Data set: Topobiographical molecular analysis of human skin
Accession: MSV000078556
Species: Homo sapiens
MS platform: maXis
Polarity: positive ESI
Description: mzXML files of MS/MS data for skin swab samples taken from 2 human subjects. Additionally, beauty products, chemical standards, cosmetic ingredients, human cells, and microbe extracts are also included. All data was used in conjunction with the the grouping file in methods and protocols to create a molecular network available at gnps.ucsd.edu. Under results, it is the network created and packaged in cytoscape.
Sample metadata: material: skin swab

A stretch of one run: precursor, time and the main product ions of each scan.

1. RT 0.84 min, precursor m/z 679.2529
mass          Abundance [%]
===========================
219.1069      6
337.1023      46
338.1087      15
365.1336      100
366.1347      16
366.2467      5
367.1324      10
510.1698      5
518.0333      5
571.0314      5

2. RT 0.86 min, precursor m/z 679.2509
mass          Abundance [%]
===========================
163.0743      7
337.1030      50
338.1055      12
339.1019      6
365.1336      100
366.0946      4
366.1350      21
367.1347      6
382.2768      5
434.0533      4

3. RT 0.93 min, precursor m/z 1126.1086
mass          Abundance [%]
===========================
118.0648      13
146.0598      16
159.0860      9
188.0686      57
189.0759      13
205.0947      100
206.0944      33
441.9963      9
922.0028      38
922.9947      23

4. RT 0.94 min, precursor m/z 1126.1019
mass          Abundance [%]
===========================
118.0627      8
146.0573      39
188.0688      62
205.0966      100
206.0996      19
365.1250      8
677.9885      9
800.9953      8
905.3954      8
922.0122      55

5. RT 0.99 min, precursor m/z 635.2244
mass          Abundance [%]
===========================
188.0726      6
274.0874      6
308.0007      6
335.1194      6
337.1028      100
338.1050      10
339.1080      12
424.1036      6
493.0645      7
604.1851      7

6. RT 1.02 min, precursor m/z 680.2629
mass          Abundance [%]
===========================
243.0994      2
337.1030      43
338.1073      10
339.1128      5
365.1342      100
366.1386      20
367.1403      6
375.0382      2
451.5268      3
629.5195      2

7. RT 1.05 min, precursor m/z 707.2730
mass          Abundance [%]
===========================
105.0307      13
149.0607      7
163.0701      12
219.0038      7
327.0511      7
365.1351      100
366.1377      33
367.1380      10
421.1403      9
538.8450      7

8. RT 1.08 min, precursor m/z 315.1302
mass          Abundance [%]
===========================
105.0319      33
106.0335      5
149.0589      100
150.0617      21
177.0895      85
178.0955      8
185.0420      5
236.0800      5
277.2099      5
313.1598      14

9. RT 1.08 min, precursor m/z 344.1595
mass          Abundance [%]
===========================
96.9780       4
105.0320      60
106.0347      6
139.9749      4
163.0740      100
164.0782      22
165.0777      5
183.0650      5
240.0432      5
277.1106      5

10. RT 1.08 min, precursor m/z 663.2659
mass          Abundance [%]
===========================
123.0460      8
235.0547      6
261.0314      7
337.0998      11
365.1333      100
366.1365      25
367.1565      13
381.1190      7
467.0267      6
519.9579      7

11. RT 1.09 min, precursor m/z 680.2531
mass          Abundance [%]
===========================
236.7372      3
321.1083      4
337.1029      54
338.1052      12
365.1335      100
366.1394      22
367.1371      6
383.0995      4
405.8272      3
436.0643      4

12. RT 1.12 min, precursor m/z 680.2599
mass          Abundance [%]
===========================
171.0744      6
180.0886      7
337.1007      82
338.1004      22
365.1337      100
366.1370      27
367.1362      9
367.2593      8
389.1368      7
530.5791      7

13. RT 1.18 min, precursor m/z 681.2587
mass          Abundance [%]
===========================
188.0699      6
205.0692      7
249.0656      6
307.0804      7
337.1035      51
338.1106      20
365.1349      100
366.1374      27
405.9476      6
679.3334      6

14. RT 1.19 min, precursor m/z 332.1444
mass          Abundance [%]
===========================
105.0328      17
106.0336      8
149.0586      100
150.0631      11
171.9807      4
239.1417      4
248.0876      4
256.0034      4
272.9006      4
289.1027      4

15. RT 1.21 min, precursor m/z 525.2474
mass          Abundance [%]
===========================
133.9307      9
183.1087      9
207.1012      10
225.1231      12
235.0548      9
275.0692      9
365.1342      100
366.1366      29
367.0727      10
508.5113      9

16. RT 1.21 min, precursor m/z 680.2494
mass          Abundance [%]
===========================
184.0078      5
259.9149      5
337.1029      56
338.1096      15
339.1040      5
365.1322      100
366.1378      32
400.9438      5
403.1403      4
430.0240      5

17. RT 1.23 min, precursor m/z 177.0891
mass          Abundance [%]
===========================
99.0803       5
105.0322      57
106.0360      8
115.0065      4
123.0430      20
143.1024      9
157.9971      6
158.9932      5
171.0812      5
177.0892      100

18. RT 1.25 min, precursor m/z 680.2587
mass          Abundance [%]
===========================
105.0320      7
229.9015      5
337.1034      51
338.1066      10
365.1348      100
366.1385      23
467.0912      5
523.0407      5
552.5828      5
599.6926      5

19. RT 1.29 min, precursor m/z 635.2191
mass          Abundance [%]
===========================
105.0337      9
183.0973      8
217.0750      11
227.9883      10
337.1043      100
338.1049      25
493.1483      9
523.0452      10
560.5328      9
589.0969      8

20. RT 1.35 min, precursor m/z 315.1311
mass          Abundance [%]
===========================
78.1133       5
105.0328      45
106.0358      9
149.0585      100
150.0633      28
157.0812      8
177.0890      88
178.0897      7
178.0960      5
313.1651      14

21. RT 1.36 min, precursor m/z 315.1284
mass          Abundance [%]
===========================
105.0318      54
123.0427      5
149.0587      100
150.0629      9
157.0805      8
177.0894      55
178.0891      5
199.0075      6
239.0707      5
313.1643      22

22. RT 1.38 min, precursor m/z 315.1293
mass          Abundance [%]
===========================
105.0327      87
106.0353      9
149.0589      100
150.0633      18
157.0812      5
177.0904      70
245.8846      6
263.0751      6
273.0548      6
313.1582      18

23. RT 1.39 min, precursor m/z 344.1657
mass          Abundance [%]
===========================
105.0321      57
106.0327      10
124.9321      5
163.0737      100
164.0777      19
183.0980      41
185.1042      5
327.0793      7
340.1630      6
342.2747      7

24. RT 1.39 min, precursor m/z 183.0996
mass          Abundance [%]
===========================
95.0475       3
97.9679       6
115.9551      4
127.0530      3
138.0691      4
141.9571      7
143.9949      5
159.9683      8
165.0858      10
183.0979      100

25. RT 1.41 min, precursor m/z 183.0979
mass          Abundance [%]
===========================
97.9675       9
103.0555      3
109.0643      3
123.0441      5
141.9564      12
159.9666      6
165.0876      7
170.0556      5
181.0812      5
183.0980      100

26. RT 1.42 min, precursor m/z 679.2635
mass          Abundance [%]
===========================
204.1055      6
272.0045      5
273.0679      5
325.0084      5
337.1023      37
337.1519      5
338.1075      10
365.1323      100
366.1375      33
367.1385      5

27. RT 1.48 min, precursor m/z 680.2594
mass          Abundance [%]
===========================
337.1035      41
338.1028      16
339.1121      4
354.0225      4
364.1111      5
365.1349      100
366.1399      18
366.1855      4
367.1445      7
427.0917      4

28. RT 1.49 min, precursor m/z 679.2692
mass          Abundance [%]
===========================
105.0327      6
151.9901      7
299.8659      6
304.9620      6
337.1024      58
338.1083      14
365.1335      100
366.1378      32
367.1393      16
460.0623      6

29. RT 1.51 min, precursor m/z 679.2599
mass          Abundance [%]
===========================
337.1017      47
338.1064      13
356.0117      5
365.1340      100
366.1382      32
367.1384      7
367.1867      6
407.0494      5
457.9623      5
551.1254      8

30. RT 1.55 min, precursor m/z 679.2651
mass          Abundance [%]
===========================
149.0533      6
291.0460      6
315.1666      7
337.1007      53
338.1087      16
339.2140      6
365.1343      100
366.1359      36
380.1104      6
383.0927      6

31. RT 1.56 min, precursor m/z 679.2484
mass          Abundance [%]
===========================
223.9982      6
277.9485      6
337.1024      46
338.1096      12
365.1334      100
365.1818      7
366.1382      27
367.1389      9
385.2285      6
528.2048      5

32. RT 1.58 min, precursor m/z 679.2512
mass          Abundance [%]
===========================
261.9638      5
323.0437      6
337.1032      51
338.1067      14
365.1345      100
366.1367      36
367.1396      7
368.1399      8
397.0557      5
559.2155      5

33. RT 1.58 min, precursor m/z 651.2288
mass          Abundance [%]
===========================
105.0335      11
291.0494      6
313.1658      6
337.1032      100
338.1053      31
339.1058      8
370.1873      6
376.9001      6
403.0802      6
623.3740      6

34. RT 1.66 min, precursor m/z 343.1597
mass          Abundance [%]
===========================
105.0322      50
106.0355      10
107.0459      5
163.0741      100
164.0767      13
184.1020      6
212.0949      6
266.9946      6
267.1440      5
270.0995      6

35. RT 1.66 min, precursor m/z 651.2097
mass          Abundance [%]
===========================
105.0307      11
149.0582      7
199.0609      7
337.0351      7
337.1038      100
338.1059      28
351.1331      7
365.0070      7
365.1349      12
482.5522      8

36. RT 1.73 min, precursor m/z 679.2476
mass          Abundance [%]
===========================
185.0529      4
209.1175      5
337.1019      53
338.1024      13
365.1348      100
366.1375      15
367.1392      11
506.1738      6
523.5229      4
659.5345      5

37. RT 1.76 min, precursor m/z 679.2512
mass          Abundance [%]
===========================
150.0625      5
243.1010      4
337.1025      48
338.1046      10
365.1330      100
366.1375      26
367.1417      11
441.0732      4
628.3682      4
634.5632      4

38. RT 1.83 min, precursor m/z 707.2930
mass          Abundance [%]
===========================
191.0590      9
197.0130      12
248.9808      9
258.0912      10
320.9462      9
342.0948      10
365.1338      100
366.1331      25
421.1201      9
494.0761      9

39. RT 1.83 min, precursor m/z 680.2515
mass          Abundance [%]
===========================
105.0369      6
244.1079      5
337.1020      60
338.1054      12
339.1061      6
364.8516      6
365.1351      100
366.1377      32
423.1952      5
526.9677      6

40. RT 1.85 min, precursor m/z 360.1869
mass          Abundance [%]
===========================
105.0331      32
106.0400      4
131.0473      4
143.0708      4
160.0177      4
163.0741      100
164.0777      13
177.0886      4
277.0942      4
321.1092      5

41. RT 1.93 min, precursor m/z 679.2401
mass          Abundance [%]
===========================
141.0543      5
183.1081      6
257.0032      6
337.1031      74
338.1071      16
365.1335      100
366.1367      31
367.1376      13
435.2594      5
585.5222      6

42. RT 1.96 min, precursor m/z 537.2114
mass          Abundance [%]
===========================
110.0674      7
183.1000      8
225.1108      23
303.0852      19
337.1016      100
338.1105      24
338.1530      8
339.1075      11
339.1892      8
439.1628      8

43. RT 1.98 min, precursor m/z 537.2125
mass          Abundance [%]
===========================
160.0906      6
225.1048      17
253.1895      6
266.1541      6
291.0829      10
307.1291      6
337.1029      100
338.1057      20
365.1332      7
371.0984      6

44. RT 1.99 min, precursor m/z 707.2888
mass          Abundance [%]
===========================
111.0080      5
258.0784      6
279.0934      6
365.1345      100
366.1386      17
367.1436      10
427.0948      10
554.1638      6
579.1509      6
649.1041      7

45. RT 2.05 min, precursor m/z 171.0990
mass          Abundance [%]
===========================
109.0285      10
111.0062      5
125.0610      9
126.0305      10
141.0528      34
142.0565      9
151.0397      5
154.0214      4
169.0484      40
171.0978      100

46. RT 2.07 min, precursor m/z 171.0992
mass          Abundance [%]
===========================
109.0274      3
111.0065      2
111.0415      3
125.0601      4
126.0284      7
128.9595      2
141.0520      12
142.0558      4
169.0486      22
171.0985      100

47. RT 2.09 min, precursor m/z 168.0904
mass          Abundance [%]
===========================
111.0075      18
121.0495      14
125.0577      12
125.9854      14
126.0300      19
131.1047      19
132.0620      15
141.0522      36
149.1155      100
168.0889      95

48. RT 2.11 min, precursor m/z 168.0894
mass          Abundance [%]
===========================
97.0250       8
117.0894      23
131.1067      16
141.0539      12
149.1167      87
150.1176      33
151.0715      12
166.0538      8
166.0818      8
168.0906      100

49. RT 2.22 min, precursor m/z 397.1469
mass          Abundance [%]
===========================
167.0690      50
177.0892      26
209.0789      38
210.0355      12
210.0816      13
227.0526      11
251.1174      15
333.1230      22
345.1330      12
397.1441      100

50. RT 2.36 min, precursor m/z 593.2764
mass          Abundance [%]
===========================
173.1191      11
251.1237      100
252.1272      24
281.1295      15
337.1013      15
365.1362      31
366.1352      10
367.1422      11
429.1995      11
441.0783      11

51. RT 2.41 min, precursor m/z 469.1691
mass          Abundance [%]
===========================
97.0270       43
151.0341      46
151.0773      41
209.0764      62
243.0827      49
281.1334      61
283.1534      51
287.1461      71
315.0784      48
469.1640      100

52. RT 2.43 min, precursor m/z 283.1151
mass          Abundance [%]
===========================
125.0999      18
137.1316      19
167.0684      23
187.0379      19
263.0881      18
263.1236      17
265.1428      34
281.0934      17
281.1363      38
283.1142      100

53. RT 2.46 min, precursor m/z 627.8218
mass          Abundance [%]
===========================
265.1433      7
283.1497      24
284.1548      9
352.1608      5
365.1324      20
365.2003      6
366.1362      9
481.2173      7
579.2878      9
627.8178      100

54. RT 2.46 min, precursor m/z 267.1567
mass          Abundance [%]
===========================
129.0670      19
187.1103      21
189.0937      20
193.0824      57
211.1086      17
212.1189      18
247.1332      21
249.1140      33
265.1411      100
267.1540      77

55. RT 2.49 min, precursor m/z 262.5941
mass          Abundance [%]
===========================
93.0712       36
99.0447       36
147.0783      29
168.0919      42
175.0718      37
183.1135      28
196.0841      29
209.1501      46
245.0935      29
251.0840      100

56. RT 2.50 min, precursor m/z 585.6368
mass          Abundance [%]
===========================
110.0674      6
193.1449      6
253.0880      7
283.1511      15
325.1595      8
341.1935      7
365.1335      14
366.1354      6
540.2842      6
585.6345      100

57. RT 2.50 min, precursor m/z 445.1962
mass          Abundance [%]
===========================
128.0648      9
131.0853      6
132.9959      5
145.0619      6
153.0902      5
175.0726      7
247.1311      22
248.1318      7
265.1410      100
266.1472      11

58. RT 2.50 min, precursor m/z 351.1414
mass          Abundance [%]
===========================
99.0408       6
112.0789      7
151.0504      6
185.0340      6
204.1051      6
210.1192      8
214.9391      7
271.0906      7
303.0661      8
351.1409      100

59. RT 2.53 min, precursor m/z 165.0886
mass          Abundance [%]
===========================
80.0493       8
105.0331      100
105.0654      8
107.0843      15
123.0813      15
133.0280      8
148.0696      9
152.0588      8
163.0751      31
165.0859      30

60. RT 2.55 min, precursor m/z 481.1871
mass          Abundance [%]
===========================
137.0575      100
194.0716      15
221.0584      15
271.0934      11
285.1078      13
297.1093      17
309.1154      14
315.1212      94
316.1236      18
339.1177      13
